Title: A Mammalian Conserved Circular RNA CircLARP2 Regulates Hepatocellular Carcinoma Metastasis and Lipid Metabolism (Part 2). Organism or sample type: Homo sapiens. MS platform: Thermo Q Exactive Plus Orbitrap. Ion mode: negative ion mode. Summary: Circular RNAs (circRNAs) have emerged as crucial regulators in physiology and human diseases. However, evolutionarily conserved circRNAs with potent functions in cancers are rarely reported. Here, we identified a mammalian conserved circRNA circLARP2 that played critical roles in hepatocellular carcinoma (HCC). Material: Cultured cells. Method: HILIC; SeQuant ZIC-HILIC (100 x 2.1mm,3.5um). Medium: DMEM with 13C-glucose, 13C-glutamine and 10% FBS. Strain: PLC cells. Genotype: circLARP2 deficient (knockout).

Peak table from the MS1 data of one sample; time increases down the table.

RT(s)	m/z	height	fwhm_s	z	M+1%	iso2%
313	550.825	2.3e5	15	-	-	-
314	620.292	2.8e5	7	-	-	-
314	409.343	2.8e5	2	-	-	-
314	656.885	3.5e5	14	-	-	-
314	271.228	3.0e5	2	-	-	-
314	724.873	2.2e5	15	-	-	-
314	526.294	8.3e5	2	1	32	23
314	619.289	8.0e5	8	-	-	-
314	622.299	7.9e5	7	1	35	-
314	114.934	7.0e5	33	-	-	-
314	470.881	5.0e5	23	-	-	-
314	529.304	4.8e5	3	-	-	-
314	118.927	4.1e5	5	-	-	-
314	392.865	2.7e5	23	-	-	-
314	736.829	1.9e5	15	-	-	-
315	324.877	2.4e5	16	-	-	-
315	566.900	1.7e5	22	-	-	-
315	238.932	8.4e5	89	-	-	-
315	102.957	5.5e5	108	-	-	-
315	430.925	3.3e5	30	-	-	-
316	295.228	2.0e5	3	-	-	-
316	467.288	6.4e5	2	1	27	-
316	312.172	4.5e5	13	-	-	-
316	269.212	3.3e5	2	-	-	-
316	593.356	3.0e5	3	1	23	-
316	532.266	1.6e5	3	-	-	-
317	533.313	1.7e5	3	-	-	-
317	424.174	1.7e5	2	-	-	-
317	546.351	8.4e5	3	-	-	-
317	618.351	3.1e5	3	-	-	-
317	617.349	2.8e5	3	-	-	-
317	590.346	2.6e5	3	-	-	-
317	689.349	2.0e5	3	1	40	81
317	687.342	1.6e5	3	-	-	-
318	623.368	3.8e5	3	1	30	-
318	679.316	3.4e5	3	1	29	-
318	676.306	2.7e5	2	1	36	-
318	629.287	1.6e5	2	1	28	-
318	547.354	8.5e5	3	-	-	-
318	608.318	7.5e5	3	1	32	18
